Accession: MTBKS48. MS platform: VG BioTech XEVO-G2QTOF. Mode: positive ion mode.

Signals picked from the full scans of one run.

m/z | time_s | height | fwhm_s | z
228.196 | 718 | 8.5e2 | 3 | -
676.683 | 718 | 5.7e2 | 2 | -
226.216 | 718 | 5.1e2 | 2 | -
212.205 | 718 | 4.2e2 | 2 | -
240.232 | 718 | 5.2e2 | 2 | -
675.695 | 718 | 3.9e2 | 2 | -
254.251 | 718 | 3.9e2 | 2 | -
268.263 | 718 | 4.8e2 | 3 | -
147.933 | 718 | 8.1e2 | 1 | -
175.147 | 718 | 5.1e2 | 1 | -
234.017 | 719 | 4.6e2 | 4 | -
171.148 | 719 | 4.5e2 | 1 | -
259.171 | 719 | 5.4e2 | 4 | -
400.195 | 720 | 7.5e2 | 2 | 1
312.325 | 720 | 9.8e2 | 3 | -
407.296 | 720 | 5.9e2 | 1 | -
234.962 | 720 | 3.9e2 | 1 | -
638.219 | 721 | 4.9e2 | 1 | -
871.580 | 721 | 5.5e2 | 2 | -
611.187 | 721 | 5.1e2 | 1 | -
400.196 | 721 | 6.4e2 | 1 | -
787.482 | 721 | 4.8e2 | 1 | -
407.302 | 721 | 6.3e2 | 1 | 1
612.184 | 721 | 5.4e2 | 1 | 1
144.979 | 721 | 6.4e2 | 1 | -
633.119 | 722 | 4.2e2 | 1 | -
787.471 | 722 | 8.6e2 | 2 | -
639.212 | 722 | 3.8e2 | 1 | 1
792.552 | 722 | 6.4e2 | 1 | -
407.300 | 722 | 5.3e2 | 1 | -
321.318 | 722 | 4.7e2 | 2 | -
607.291 | 722 | 3.9e2 | 1 | -
638.211 | 722 | 7.0e2 | 1 | -
815.475 | 722 | 4.1e2 | 1 | -
788.475 | 723 | 4.7e2 | 3 | -
820.601 | 723 | 9.3e2 | 1 | -
612.182 | 723 | 7.5e2 | 1 | -
707.381 | 723 | 4.3e2 | 3 | -
793.571 | 723 | 8.5e2 | 2 | -
820.590 | 723 | 1.1e3 | 3 | 1
747.405 | 723 | 5.8e2 | 1 | -
787.436 | 723 | 8.4e2 | 2 | -
788.449 | 723 | 5.2e2 | 1 | -
612.190 | 723 | 8.4e2 | 1 | -
871.575 | 724 | 4.5e2 | 2 | -
638.217 | 724 | 1.1e3 | 3 | 1
400.190 | 724 | 5.6e2 | 1 | -
821.605 | 724 | 5.0e2 | 2 | -
747.420 | 724 | 4.2e2 | 1 | -
259.167 | 724 | 4.8e2 | 2 | -
611.185 | 724 | 1.1e3 | 4 | -
339.343 | 724 | 6.9e2 | 2 | -
85.077 | 724 | 5.3e2 | 1 | -
612.181 | 724 | 8.6e2 | 1 | -
146.981 | 724 | 5.4e2 | 2 | -
88.076 | 725 | 4.6e2 | 0 | -
633.111 | 725 | 4.2e2 | 1 | -
631.114 | 725 | 9.3e2 | 3 | -
638.226 | 725 | 7.7e2 | 1 | -
640.209 | 725 | 4.8e2 | 2 | -
632.109 | 725 | 5.6e2 | 1 | -
400.207 | 725 | 4.5e2 | 1 | -
612.198 | 725 | 3.9e2 | 1 | -
407.303 | 725 | 4.5e2 | 1 | -
639.218 | 726 | 4.1e2 | 2 | -
792.573 | 726 | 5.9e2 | 1 | -
234.018 | 726 | 5.0e2 | 2 | -
640.215 | 726 | 3.9e2 | 1 | -
101.071 | 726 | 3.9e2 | 3 | -
407.299 | 726 | 6.1e2 | 1 | -
407.303 | 727 | 6.2e2 | 1 | -
407.297 | 728 | 7.0e2 | 1 | -
234.021 | 728 | 5.0e2 | 3 | -
234.016 | 728 | 5.8e2 | 1 | -
400.197 | 728 | 6.4e2 | 1 | -
259.172 | 729 | 4.6e2 | 4 | -
85.077 | 729 | 5.2e2 | 3 | -
234.026 | 729 | 4.0e2 | 1 | -
149.931 | 729 | 1.1e3 | 10 | -
361.232 | 730 | 7.5e2 | 1 | -
400.192 | 730 | 4.9e2 | 1 | 1
361.239 | 730 | 1.1e3 | 5 | -
190.958 | 730 | 1.2e3 | 30 | -
400.198 | 730 | 4.2e2 | 2 | -
362.238 | 731 | 4.0e2 | 1 | -
259.172 | 731 | 7.4e2 | 2 | -
234.021 | 731 | 6.6e2 | 2 | -
881.602 | 731 | 5.5e2 | 3 | -
234.017 | 732 | 5.5e2 | 1 | -
837.579 | 732 | 5.2e2 | 1 | -
407.291 | 733 | 5.4e2 | 1 | -
234.021 | 733 | 4.9e2 | 1 | -
793.544 | 733 | 4.3e2 | 1 | -
793.532 | 734 | 4.2e2 | 1 | -
234.964 | 734 | 4.4e2 | 1 | -
361.240 | 734 | 8.8e2 | 1 | 1
361.236 | 735 | 9.6e2 | 3 | 1
400.198 | 735 | 5.9e2 | 2 | -
234.019 | 735 | 5.6e2 | 3 | -
146.981 | 735 | 4.7e2 | 3 | -
144.987 | 735 | 4.2e2 | 1 | -
236.964 | 736 | 4.8e2 | 2 | -
407.297 | 736 | 7.0e2 | 1 | -
234.024 | 736 | 4.7e2 | 1 | -
259.168 | 736 | 5.0e2 | 1 | -
259.170 | 737 | 6.7e2 | 5 | -
400.193 | 737 | 4.5e2 | 1 | -
338.342 | 737 | 5.0e2 | 3 | 1
361.237 | 737 | 1.1e3 | 3 | -
400.200 | 738 | 6.2e2 | 1 | -
236.961 | 738 | 4.6e2 | 1 | -
407.293 | 738 | 5.8e2 | 1 | -
234.020 | 738 | 6.3e2 | 3 | -
101.072 | 739 | 4.5e2 | 1 | -
400.191 | 739 | 3.9e2 | 1 | -
407.298 | 739 | 7.4e2 | 3 | -
259.174 | 740 | 3.9e2 | 1 | -
361.240 | 740 | 1.0e3 | 1 | 1
259.168 | 740 | 5.3e2 | 2 | -
234.964 | 740 | 4.0e2 | 7 | -
171.152 | 740 | 4.1e2 | 2 | -
400.198 | 741 | 5.3e2 | 3 | -
259.170 | 741 | 6.3e2 | 2 | -
338.339 | 741 | 4.5e2 | 1 | -
708.499 | 741 | 4.4e2 | 1 | -
236.960 | 741 | 4.1e2 | 1 | -
361.237 | 742 | 1.1e3 | 2 | 1
407.301 | 742 | 6.3e2 | 2 | -
429.371 | 742 | 8.1e2 | 2 | -
85.077 | 743 | 4.2e2 | 3 | -
406.305 | 743 | 9.4e2 | 1 | -
234.025 | 743 | 5.6e2 | 1 | -
429.376 | 744 | 7.3e2 | 1 | -
429.372 | 744 | 5.3e2 | 2 | -
361.239 | 744 | 1.1e3 | 2 | -
407.294 | 744 | 7.1e2 | 2 | -
236.966 | 745 | 4.2e2 | 3 | -
407.304 | 746 | 7.3e2 | 1 | -
234.021 | 746 | 6.7e2 | 2 | -
361.235 | 747 | 9.4e2 | 1 | -
259.170 | 747 | 6.1e2 | 1 | -
407.302 | 747 | 5.7e2 | 1 | -
234.022 | 749 | 5.7e2 | 2 | -
361.234 | 750 | 8.7e2 | 1 | -
259.170 | 750 | 6.0e2 | 4 | -
234.016 | 750 | 4.5e2 | 1 | -
234.961 | 750 | 4.4e2 | 2 | -
171.150 | 750 | 4.2e2 | 2 | -
280.099 | 750 | 3.9e2 | 1 | -
88.076 | 750 | 4.4e2 | 0 | -
234.021 | 751 | 6.4e2 | 1 | -
975.547 | 751 | 4.2e2 | 1 | 1
407.296 | 751 | 7.1e2 | 7 | -
361.234 | 751 | 7.8e2 | 1 | -
234.017 | 752 | 5.9e2 | 1 | -
361.239 | 752 | 1.0e3 | 2 | 1
101.073 | 753 | 4.1e2 | 1 | -
145.987 | 754 | 7.0e2 | 1 | -
597.406 | 754 | 4.6e2 | 1 | -
399.203 | 754 | 8.9e2 | 1 | -
367.377 | 754 | 8.3e2 | 3 | -
190.987 | 754 | 6.9e2 | 1 | -
597.417 | 754 | 6.6e2 | 1 | -
975.537 | 754 | 3.9e2 | 1 | -
204.020 | 754 | 1.1e3 | 4 | -
105.953 | 754 | 6.0e2 | 2 | -
206.017 | 754 | 7.3e2 | 3 | -
604.506 | 755 | 6.1e2 | 1 | -
604.523 | 755 | 6.8e2 | 1 | 1
147.983 | 755 | 3.9e2 | 3 | -
205.039 | 755 | 6.7e2 | 2 | -
190.987 | 755 | 6.5e2 | 2 | 1
597.416 | 756 | 6.1e2 | 1 | -
101.071 | 756 | 4.4e2 | 1 | -
105.955 | 756 | 5.4e2 | 1 | -
259.170 | 756 | 3.9e2 | 2 | -
234.015 | 756 | 9.5e2 | 3 | -
340.359 | 756 | 9.7e2 | 0 | -
604.515 | 757 | 7.6e2 | 2 | -
234.009 | 757 | 4.7e2 | 1 | -
104.108 | 757 | 3.9e2 | 3 | -
340.357 | 758 | 9.5e2 | 2 | -
190.988 | 758 | 4.2e2 | 3 | -
429.368 | 758 | 3.9e2 | 2 | -
397.390 | 758 | 4.2e2 | 1 | -
259.171 | 759 | 4.5e2 | 1 | -
407.299 | 759 | 7.8e2 | 4 | -
975.558 | 759 | 4.6e2 | 1 | -
196.066 | 760 | 9.0e2 | 1 | -
975.542 | 760 | 7.7e2 | 2 | -
234.017 | 761 | 8.7e2 | 2 | -
204.018 | 761 | 6.5e2 | 2 | -
560.487 | 761 | 4.5e2 | 3 | 1
88.077 | 761 | 3.9e2 | 0 | -
397.387 | 761 | 5.3e2 | 1 | -
280.095 | 761 | 3.8e2 | 1 | -
88.075 | 761 | 5.9e2 | 1 | -
361.237 | 761 | 7.6e2 | 2 | -
397.379 | 762 | 5.7e2 | 2 | -
204.017 | 762 | 4.9e2 | 1 | -
407.306 | 762 | 4.9e2 | 1 | -
553.384 | 762 | 8.2e2 | 3 | -
85.077 | 762 | 4.7e2 | 2 | -
88.076 | 762 | 7.6e2 | 1 | -
553.394 | 762 | 7.6e2 | 2 | -
145.988 | 762 | 4.2e2 | 1 | -
361.236 | 763 | 7.4e2 | 2 | -
204.021 | 763 | 5.7e2 | 2 | -
975.551 | 763 | 5.4e2 | 2 | -
954.617 | 764 | 4.5e2 | 1 | -
145.986 | 764 | 6.6e2 | 1 | -
383.217 | 764 | 6.3e2 | 3 | -
234.023 | 764 | 6.2e2 | 1 | -
401.202 | 764 | 4.7e2 | 1 | -
204.018 | 764 | 7.6e2 | 2 | -
271.974 | 764 | 4.2e2 | 1 | -
259.168 | 765 | 4.2e2 | 3 | -
171.148 | 765 | 3.9e2 | 1 | -
147.931 | 765 | 8.6e2 | 7 | -
407.291 | 765 | 4.4e2 | 1 | -
361.230 | 765 | 5.1e2 | 2 | -
190.987 | 765 | 6.7e2 | 2 | -
361.241 | 765 | 5.6e2 | 1 | -
279.093 | 766 | 9.7e2 | 4 | -
88.076 | 766 | 7.4e2 | 1 | -
105.954 | 766 | 5.8e2 | 2 | -
243.885 | 766 | 9.5e2 | 0 | -
982.635 | 766 | 8.6e2 | 1 | -
145.982 | 766 | 8.2e2 | 1 | -
986.533 | 766 | 4.6e2 | 0 | -
182.022 | 766 | 1.2e3 | 1 | -
100.957 | 766 | 1.0e3 | 1 | -
175.119 | 766 | 1.0e3 | 2 | -
114.016 | 766 | 7.1e2 | 2 | -
381.072 | 766 | 6.7e2 | 1 | -
953.590 | 766 | 6.3e2 | 1 | -
219.992 | 766 | 5.9e2 | 0 | -
147.953 | 766 | 5.8e2 | 1 | -
983.520 | 766 | 5.6e2 | 1 | -
931.545 | 766 | 4.5e2 | 1 | -
181.015 | 766 | 4.4e2 | 1 | -
967.566 | 766 | 1.1e3 | 1 | -
165.991 | 766 | 1.0e3 | 1 | -
982.654 | 766 | 1.0e3 | 1 | -
365.108 | 766 | 9.8e2 | 1 | -
949.510 | 766 | 9.1e2 | 1 | -
989.512 | 766 | 9.0e2 | 1 | -
970.596 | 766 | 9.0e2 | 1 | -
869.430 | 766 | 7.9e2 | 1 | 1
159.005 | 766 | 7.8e2 | 0 | -
167.011 | 766 | 7.5e2 | 1 | -
202.995 | 766 | 7.0e2 | 1 | -
969.519 | 766 | 6.6e2 | 1 | -
570.506 | 766 | 6.4e2 | 1 | -
992.553 | 766 | 6.2e2 | 1 | -
91.008 | 766 | 5.8e2 | 0 | -
132.530 | 766 | 5.8e2 | 2 | -
968.596 | 766 | 5.7e2 | 1 | -
931.521 | 766 | 5.6e2 | 1 | -
172.985 | 766 | 5.6e2 | 1 | -
971.577 | 766 | 5.6e2 | 1 | -
1110.571 | 766 | 4.9e2 | 0 | 1
1089.642 | 766 | 4.7e2 | 1 | -
397.377 | 766 | 4.7e2 | 1 | -
1032.508 | 766 | 4.3e2 | 1 | 1
752.507 | 766 | 4.3e2 | 1 | -
751.519 | 766 | 4.2e2 | 1 | -
848.498 | 766 | 3.9e2 | 1 | -
532.351 | 766 | 3.8e2 | 1 | -
650.436 | 766 | 1.1e3 | 1 | 1
156.988 | 766 | 1.1e3 | 1 | -
946.600 | 766 | 9.0e2 | 1 | -
993.543 | 766 | 8.0e2 | 1 | -
984.545 | 766 | 6.5e2 | 1 | -
929.589 | 766 | 6.5e2 | 1 | -
131.129 | 766 | 6.4e2 | 1 | -
773.524 | 766 | 6.1e2 | 1 | -
751.532 | 766 | 6.0e2 | 1 | -
767.525 | 766 | 6.0e2 | 1 | -
952.560 | 766 | 5.8e2 | 1 | -
909.458 | 766 | 5.6e2 | 0 | -
127.039 | 766 | 5.5e2 | 1 | -
973.519 | 766 | 4.9e2 | 1 | -
293.010 | 766 | 4.8e2 | 1 | -
965.513 | 766 | 4.4e2 | 1 | -
293.881 | 766 | 4.3e2 | 1 | -
589.479 | 766 | 1.1e3 | 1 | -
445.051 | 766 | 1.0e3 | 1 | -
605.477 | 766 | 9.6e2 | 1 | -
760.567 | 766 | 9.0e2 | 1 | -
779.527 | 766 | 8.7e2 | 1 | -
948.532 | 766 | 7.0e2 | 1 | -
926.565 | 766 | 6.3e2 | 1 | -
354.939 | 766 | 5.5e2 | 1 | -
794.520 | 766 | 5.4e2 | 1 | -
772.546 | 766 | 5.1e2 | 1 | -
926.599 | 766 | 4.9e2 | 1 | -
341.903 | 766 | 4.2e2 | 2 | -
145.048 | 766 | 4.0e2 | 1 | -
789.514 | 766 | 4.0e2 | 1 | -
498.255 | 766 | 1.1e3 | 2 | 2
354.930 | 766 | 8.4e2 | 1 | -
179.998 | 766 | 8.2e2 | 2 | -
313.906 | 766 | 7.2e2 | 2 | -
399.046 | 766 | 6.8e2 | 1 | -
605.468 | 766 | 6.7e2 | 1 | -
499.253 | 766 | 5.9e2 | 0 | -
188.036 | 766 | 5.4e2 | 1 | -
447.044 | 766 | 5.3e2 | 1 | -
966.541 | 766 | 5.2e2 | 1 | -
659.311 | 766 | 4.8e2 | 1 | -
279.090 | 766 | 4.8e2 | 1 | -
627.460 | 766 | 4.6e2 | 1 | -
445.045 | 766 | 1.1e3 | 1 | -
399.040 | 766 | 9.8e2 | 1 | -
591.503 | 766 | 9.3e2 | 0 | 1
167.522 | 766 | 6.7e2 | 1 | -
343.924 | 766 | 6.0e2 | 2 | -
184.073 | 766 | 5.3e2 | 2 | -
501.315 | 766 | 4.6e2 | 1 | -
176.968 | 766 | 4.4e2 | 1 | -
302.897 | 766 | 1.1e3 | 1 | -
482.326 | 766 | 8.6e2 | 1 | 1
250.863 | 766 | 7.3e2 | 1 | -
759.592 | 766 | 6.6e2 | 1 | -
365.132 | 766 | 5.6e2 | 2 | -
138.971 | 766 | 5.3e2 | 1 | -
660.314 | 766 | 5.0e2 | 1 | -
615.487 | 766 | 4.6e2 | 2 | -
714.497 | 766 | 4.1e2 | 1 | -
439.171 | 766 | 3.8e2 | 1 | -
496.254 | 767 | 9.9e2 | 2 | -
485.255 | 767 | 9.8e2 | 1 | -
291.889 | 767 | 9.3e2 | 2 | -
486.759 | 767 | 6.9e2 | 1 | -
147.078 | 767 | 6.2e2 | 1 | -
493.256 | 767 | 6.1e2 | 2 | 2
579.291 | 767 | 5.0e2 | 1 | -
573.482 | 767 | 4.3e2 | 1 | -
225.042 | 767 | 3.9e2 | 1 | -
487.265 | 767 | 1.1e3 | 1 | 1
293.886 | 767 | 8.9e2 | 1 | -
660.374 | 767 | 6.9e2 | 2 | -
578.294 | 767 | 6.6e2 | 1 | 2
224.990 | 767 | 6.4e2 | 2 | -
637.384 | 767 | 6.2e2 | 2 | -
631.326 | 767 | 5.2e2 | 1 | -
138.980 | 767 | 4.7e2 | 1 | -
153.959 | 767 | 4.5e2 | 2 | -
304.892 | 767 | 4.2e2 | 1 | -
738.513 | 767 | 3.8e2 | 1 | -
99.969 | 767 | 1.0e3 | 1 | -
313.275 | 767 | 8.9e2 | 2 | -
578.285 | 767 | 6.2e2 | 1 | -
167.013 | 767 | 5.0e2 | 2 | -
125.969 | 767 | 6.5e2 | 1 | -
487.759 | 767 | 4.4e2 | 1 | 2
586.440 | 767 | 4.0e2 | 1 | -
181.989 | 767 | 1.0e3 | 2 | -
637.373 | 767 | 6.2e2 | 1 | -
117.961 | 767 | 6.0e2 | 1 | -
732.555 | 767 | 5.1e2 | 1 | -
498.761 | 767 | 5.0e2 | 1 | 2
497.307 | 767 | 4.8e2 | 1 | -
154.967 | 767 | 8.0e2 | 2 | -
158.986 | 767 | 7.8e2 | 2 | -
201.979 | 767 | 5.9e2 | 1 | -
99.512 | 767 | 4.8e2 | 1 | -
339.164 | 767 | 4.6e2 | 2 | -
479.336 | 767 | 5.5e2 | 1 | -
201.974 | 767 | 5.4e2 | 2 | -
89.506 | 767 | 5.0e2 | 1 | -
284.909 | 767 | 4.5e2 | 1 | -
570.513 | 767 | 4.2e2 | 1 | -
502.254 | 767 | 4.2e2 | 1 | -
109.522 | 767 | 3.8e2 | 3 | -
115.964 | 767 | 1.1e3 | 2 | -
614.487 | 767 | 1.0e3 | 1 | -
591.494 | 767 | 9.1e2 | 2 | -
500.313 | 767 | 9.0e2 | 1 | -
487.271 | 767 | 9.0e2 | 1 | -
759.546 | 767 | 5.9e2 | 1 | -
595.475 | 767 | 5.2e2 | 2 | -
183.988 | 767 | 4.0e2 | 1 | -
661.378 | 767 | 4.0e2 | 1 | -
483.235 | 767 | 3.9e2 | 1 | -
486.253 | 767 | 8.6e2 | 1 | -
586.459 | 767 | 4.7e2 | 1 | -
338.157 | 767 | 4.3e2 | 1 | -
335.165 | 768 | 6.1e2 | 1 | -
784.561 | 768 | 4.7e2 | 1 | -
757.543 | 768 | 1.0e3 | 1 | -
779.535 | 768 | 6.1e2 | 1 | -
783.594 | 768 | 6.0e2 | 1 | -
186.955 | 768 | 1.0e3 | 1 | -
165.984 | 768 | 8.1e2 | 3 | -
149.987 | 768 | 5.1e2 | 2 | -
179.991 | 768 | 4.5e2 | 1 | -
112.520 | 769 | 4.2e2 | 1 | -
108.962 | 769 | 3.9e2 | 1 | -
